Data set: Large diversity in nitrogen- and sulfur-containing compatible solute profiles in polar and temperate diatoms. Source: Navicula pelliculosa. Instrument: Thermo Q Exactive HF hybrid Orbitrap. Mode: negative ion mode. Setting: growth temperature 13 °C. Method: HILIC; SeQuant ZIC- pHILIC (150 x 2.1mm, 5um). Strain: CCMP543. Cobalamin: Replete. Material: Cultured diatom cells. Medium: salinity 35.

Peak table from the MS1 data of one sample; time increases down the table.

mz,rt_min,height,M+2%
61.027,13.29,3.4e5,-
101.023,13.29,1.3e5,-
399.131,13.34,5.3e5,-
497.099,13.35,5.3e5,-
137.940,13.40,2.8e5,-
218.894,13.40,2.5e5,-
226.054,13.42,3.4e5,-
215.074,13.42,2.7e5,-
198.919,13.43,6.3e5,-
332.838,13.43,5.1e5,-
157.051,13.43,4.5e5,-
96.983,13.43,4.4e5,-
61.998,13.43,2.7e5,-
198.927,13.45,5.3e5,-
148.051,13.46,5.8e5,-
227.449,13.48,4.7e5,-
96.985,13.49,5.1e5,-
218.905,13.49,4.3e5,-
96.933,13.49,4.2e5,-
412.832,13.49,3.8e5,-
255.233,13.51,3.0e5,-
100.954,13.53,4.3e5,-
97.048,13.54,5.2e5,-
236.884,13.54,5.1e5,-
227.453,13.54,4.8e5,-
61.027,13.56,2.9e5,-
232.874,13.59,4.4e5,-
157.051,13.62,6.3e5,-
134.035,13.62,4.0e5,-
283.265,13.62,3.1e5,-
150.066,13.62,3.0e5,-
111.055,13.62,2.1e5,-
61.010,13.64,1.9e5,-
152.917,13.65,6.0e5,-
96.713,13.65,4.3e5,-
60.957,13.67,3.3e5,-
215.074,13.67,2.8e5,-
61.026,13.67,2.2e5,-
92.024,13.70,6.5e5,-
254.894,13.70,3.6e5,-
66.009,13.70,3.5e5,-
196.885,13.72,3.9e5,-
259.840,13.72,1.7e5,-
60.979,13.73,3.6e5,-
112.039,13.73,1.4e5,-
120.056,13.75,5.7e5,-
121.051,13.75,4.6e5,-
130.040,13.75,4.5e5,-
171.067,13.75,4.1e5,-
159.067,13.75,3.4e5,-
121.040,13.75,1.7e5,-
149.046,13.75,1.5e5,-
336.859,13.76,1.6e5,-
259.023,13.78,3.4e5,-
60.979,13.81,2.1e5,-
165.040,13.81,1.4e5,-
336.847,13.81,1.3e5,-
72.008,13.81,1.1e5,-
149.008,13.82,1.7e5,-
60.957,13.84,2.6e5,-
195.992,13.86,1.5e5,-
108.019,13.87,1.3e5,-
312.856,13.87,1.2e5,-
137.035,13.87,1.2e5,-
101.023,13.87,1.2e5,-
115.075,13.89,1.4e5,-
87.019,13.89,1.3e5,-
60.957,13.91,3.1e5,-
128.967,13.91,1.1e5,-
101.060,13.91,1.0e5,-
157.012,13.92,1.2e5,-
117.928,13.94,1.2e5,-
112.998,13.94,1.2e5,-
171.012,13.94,1.1e5,-
156.943,13.95,7.7e4,-
237.871,13.97,1.3e5,-
146.024,13.97,1.1e5,-
237.125,13.97,9.7e4,-
66.009,14.00,3.0e5,-
149.046,14.00,1.8e5,-
94.029,14.00,1.1e5,-
61.016,14.02,5.5e5,-
61.027,14.02,3.1e5,-
93.008,14.02,1.1e5,-
91.021,14.02,1.0e5,-
96.056,14.02,9.5e4,-
161.046,14.02,9.4e4,-
133.013,14.03,1.4e5,-
339.905,14.03,1.3e5,-
89.023,14.03,8.7e4,-
214.081,14.05,2.9e5,-
121.028,14.05,1.7e5,-
114.935,14.05,1.3e5,-
111.019,14.05,8.5e4,-
60.869,14.06,6.0e5,-
238.870,14.06,1.5e5,-
165.040,14.06,9.7e4,-
189.040,14.08,1.8e5,-
177.078,14.08,1.4e5,-
147.067,14.11,2.9e5,-
198.078,14.11,2.2e5,-
173.083,14.11,1.3e5,-
61.010,14.13,1.7e5,-
117.018,14.13,1.3e5,-
238.879,14.13,1.2e5,-
101.060,14.14,1.1e5,-
61.017,14.16,5.2e5,-
72.008,14.16,1.4e5,-
143.107,14.16,1.0e5,-
115.039,14.16,9.7e4,-
176.932,14.17,2.5e5,-
240.871,14.17,2.2e5,-
237.871,14.17,1.9e5,-
103.998,14.17,1.1e5,-
66.009,14.19,3.0e5,-
138.066,14.19,3.0e5,-
121.040,14.19,2.1e5,-
112.998,14.19,1.0e5,-
173.046,14.22,1.7e5,-
60.973,14.22,1.7e5,-
216.089,14.22,1.3e5,-
144.056,14.22,1.2e5,-
65.997,14.24,2.6e5,-
108.019,14.24,2.6e5,-
71.013,14.24,1.2e5,-
108.056,14.24,1.1e5,-
61.004,14.26,3.4e5,-
61.027,14.26,2.6e5,-
60.979,14.26,2.4e5,-
213.074,14.26,2.2e5,-
175.024,14.26,2.1e5,-
61.006,14.26,2.1e5,-
114.935,14.26,1.8e5,-
123.901,14.26,1.3e5,-
96.056,14.29,1.5e5,-
190.073,14.29,1.2e5,-
158.934,14.29,1.2e5,-
171.012,14.32,8.2e4,-
98.963,14.33,2.9e5,-
117.018,14.33,2.1e5,-
96.969,14.35,1.4e5,-
112.998,14.35,1.3e5,-
116.933,14.35,8.4e4,-
234.872,14.37,1.4e5,-
105.935,14.37,9.2e4,-
64.000,14.40,1.6e5,-
117.928,14.40,1.5e5,-
101.023,14.40,1.4e5,-
115.075,14.40,1.3e5,-
137.035,14.41,1.4e5,-
112.039,14.41,1.4e5,-
187.062,14.41,1.2e5,-
120.056,14.43,6.4e5,-
82.029,14.43,6.2e5,-
163.062,14.43,6.2e5,-
122.035,14.43,5.3e5,-
123.055,14.43,5.1e5,-
81.045,14.43,5.0e5,-
134.035,14.43,4.8e5,-
131.035,14.43,4.6e5,-
82.040,14.43,4.6e5,-
150.066,14.43,4.4e5,-
110.035,14.43,4.3e5,-
95.024,14.43,4.3e5,-
130.040,14.43,4.3e5,-
66.009,14.43,4.2e5,-
124.051,14.43,4.0e5,-
107.024,14.43,4.0e5,-
111.055,14.43,3.7e5,-
159.067,14.43,3.3e5,-
175.062,14.43,3.2e5,-
189.078,14.43,3.1e5,-
108.019,14.43,2.9e5,-
93.008,14.43,2.6e5,-
125.035,14.43,2.6e5,-
99.019,14.43,2.5e5,-
97.040,14.43,2.5e5,-
198.078,14.43,2.3e5,-
146.072,14.43,2.1e5,-
173.083,14.43,2.0e5,-
111.019,14.43,1.9e5,-
161.046,14.43,1.8e5,-
202.073,14.43,1.4e5,-
108.056,14.43,1.2e5,-
88.003,14.45,1.2e5,-
60.957,14.46,3.1e5,-
141.001,14.46,1.5e5,-
166.054,14.48,1.9e5,-
87.019,14.49,1.2e5,-
61.027,14.51,3.0e5,-
210.908,14.51,1.5e5,-
60.869,14.52,6.0e5,-
98.963,14.54,3.1e5,-
216.909,14.54,2.4e5,-
99.925,14.54,1.4e5,-
123.901,14.54,1.3e5,-
216.897,14.54,1.2e5,-
60.973,14.59,1.9e5,-
61.010,14.60,1.7e5,-
91.021,14.60,1.5e5,-
114.935,14.62,1.5e5,-
206.952,14.62,9.6e4,-
121.051,14.63,6.0e5,-
61.003,14.63,5.7e5,-
171.067,14.63,4.8e5,-
133.051,14.63,3.8e5,-
147.067,14.63,3.6e5,-
107.043,14.63,3.5e5,-
177.078,14.63,2.1e5,-
173.083,14.63,1.7e5,-
210.908,14.63,1.4e5,-
228.070,14.63,1.3e5,-
283.637,14.63,8.8e4,-
60.869,14.65,6.5e5,-
149.046,14.65,2.3e5,-
214.080,14.65,2.1e5,-
146.072,14.65,1.9e5,-
108.056,14.65,1.6e5,-
65.997,14.66,2.2e5,-
100.003,14.66,9.8e4,-
118.040,14.68,5.2e5,-
60.947,14.68,4.4e5,-
187.062,14.68,2.5e5,-
133.040,14.68,2.0e5,-
190.073,14.68,1.9e5,-
234.923,14.68,1.5e5,-
114.935,14.68,1.4e5,-
171.012,14.68,1.3e5,-
157.012,14.68,1.1e5,-
172.062,14.70,1.8e5,-
242.905,14.70,1.2e5,-
105.045,14.73,6.6e5,-
130.040,14.73,5.3e5,-
90.009,14.73,4.1e5,-
116.024,14.73,2.8e5,-
121.040,14.73,2.6e5,-
93.008,14.73,2.5e5,-
146.035,14.73,2.4e5,-
160.051,14.73,2.1e5,-
156.942,14.73,1.9e5,-
113.035,14.73,1.4e5,-
60.975,14.74,1.6e5,-
100.039,14.79,1.0e5,-
227.447,14.82,2.0e5,-
206.952,14.82,1.1e5,-
166.062,14.82,1.0e5,-
134.035,14.84,6.2e5,-
171.067,14.84,6.0e5,-
98.024,14.84,5.7e5,-
122.035,14.84,5.5e5,-
110.035,14.84,5.1e5,-
150.066,14.84,5.0e5,-
159.067,14.84,4.8e5,-
175.062,14.84,4.8e5,-
124.051,14.84,4.3e5,-
66.009,14.84,4.2e5,-
108.019,14.84,3.7e5,-
189.078,14.84,3.2e5,-
61.027,14.84,2.9e5,-
202.073,14.84,2.4e5,-
137.035,14.84,2.1e5,-
134.071,14.84,1.8e5,-
116.024,14.84,1.7e5,-
114.935,14.84,1.4e5,-
96.056,14.84,1.0e5,-
137.940,14.85,1.9e5,-
61.009,14.85,1.5e5,-
115.039,14.87,1.3e5,-
111.019,14.88,1.9e5,-
198.078,14.88,1.4e5,-
164.046,14.88,1.1e5,-
60.957,14.90,3.6e5,-
99.925,14.90,1.2e5,-
61.005,14.92,2.3e5,-
112.998,14.92,1.3e5,-
234.923,14.92,1.1e5,-
61.017,14.93,5.3e5,-
194.905,14.93,3.3e5,-
61.010,14.93,1.7e5,-
135.944,14.95,3.8e5,-
60.979,14.95,2.5e5,-
114.935,14.95,1.5e5,-
60.957,14.96,2.4e5,-
112.039,14.96,1.3e5,-
110.024,14.98,1.3e5,-
206.952,14.99,1.2e5,-
210.908,14.99,1.2e5,-
96.969,14.99,1.1e5,-
238.949,15.01,1.0e5,-
118.040,15.03,5.6e5,-
130.040,15.03,5.0e5,-
162.067,15.03,2.7e5,-
133.984,15.03,1.4e5,-
148.952,15.03,1.1e5,-
88.003,15.06,1.4e5,-
91.021,15.06,1.1e5,-
114.935,15.07,1.8e5,-
194.930,15.07,1.7e5,-
84.008,15.09,2.0e5,-
249.970,15.09,1.5e5,-
105.045,15.10,6.5e5,-
130.040,15.10,6.4e5,-
157.051,15.10,5.7e5,-
171.067,15.10,5.3e5,-
90.009,15.10,3.5e5,-
202.073,15.10,2.5e5,-
133.040,15.10,2.3e5,-
93.008,15.10,2.2e5,-
171.012,15.10,1.3e5,-
60.967,15.12,6.5e5,-
115.039,15.12,1.2e5,-
61.017,15.14,3.7e5,-
160.051,15.15,1.7e5,-
141.001,15.15,1.3e5,-
149.046,15.17,2.6e5,-
111.019,15.17,1.9e5,-
118.941,15.20,2.4e5,-
60.869,15.21,4.5e5,-
65.997,15.21,2.7e5,-
61.010,15.21,1.4e5,-
117.018,15.21,1.3e5,-
114.935,15.24,1.5e5,-
117.928,15.29,1.5e5,-
272.925,15.29,1.3e5,-
132.983,15.32,4.2e5,-
206.952,15.32,1.5e5,-
101.060,15.32,9.2e4,-
61.027,15.34,2.7e5,-
61.027,15.35,3.3e5,-
60.869,15.37,4.1e5,-
146.072,15.37,1.6e5,-
133.984,15.37,1.5e5,-
165.078,15.37,1.2e5,-
171.067,15.39,4.0e5,-
213.074,15.39,1.9e5,-
173.046,15.39,1.3e5,-
113.035,15.39,1.2e5,-
60.957,15.40,2.9e5,-
95.979,15.40,1.9e5,-
69.008,15.40,1.5e5,-
188.954,15.40,1.1e5,-
161.046,15.40,1.0e5,-
66.009,15.44,3.9e5,-
112.998,15.44,1.7e5,-
165.019,15.45,3.8e5,-
227.448,15.45,2.0e5,-
61.010,15.47,1.6e5,-
138.066,15.48,3.2e5,-
60.979,15.48,2.8e5,-
65.997,15.48,2.4e5,-
121.028,15.48,2.0e5,-
84.008,15.48,1.8e5,-
72.008,15.48,1.4e5,-
143.107,15.48,1.3e5,-
98.035,15.48,9.4e4,-
60.982,15.52,6.1e5,-
246.930,15.52,1.0e5,-
88.003,15.55,1.4e5,-
64.000,15.56,1.7e5,-
101.023,15.56,1.6e5,-
61.998,15.58,1.9e5,-
272.925,15.58,8.9e4,-
238.949,15.59,1.4e5,-
206.163,15.59,1.0e5,-
122.035,15.62,6.5e5,-
118.040,15.62,6.2e5,-
134.035,15.62,5.8e5,-
61.027,15.62,2.8e5,-
111.019,15.62,2.3e5,-
190.073,15.62,2.1e5,-
146.072,15.62,2.1e5,-
177.078,15.62,2.0e5,-
137.035,15.62,1.8e5,-
117.018,15.62,1.5e5,-
161.082,15.62,1.3e5,-
112.936,15.64,1.4e5,-
96.976,15.64,1.2e5,-
152.917,15.66,9.4e4,-
72.008,15.67,1.3e5,-
101.060,15.67,1.0e5,-
280.906,15.69,9.1e4,-
115.003,15.69,7.4e4,-
73.028,15.71,1.4e5,-
117.928,15.71,9.2e4,-
61.017,15.74,3.3e5,-
171.012,15.74,1.8e5,-
214.080,15.75,2.8e5,-
243.100,15.75,1.2e5,-
163.062,15.77,6.4e5,-
118.040,15.77,6.3e5,-
159.067,15.77,6.0e5,-
130.040,15.77,5.8e5,-
150.066,15.77,5.7e5,-
82.040,15.77,5.7e5,-
124.051,15.77,5.3e5,-
110.035,15.77,5.1e5,-
123.055,15.77,5.0e5,-
133.051,15.77,4.9e5,-
107.024,15.77,4.6e5,-
108.019,15.77,4.2e5,-
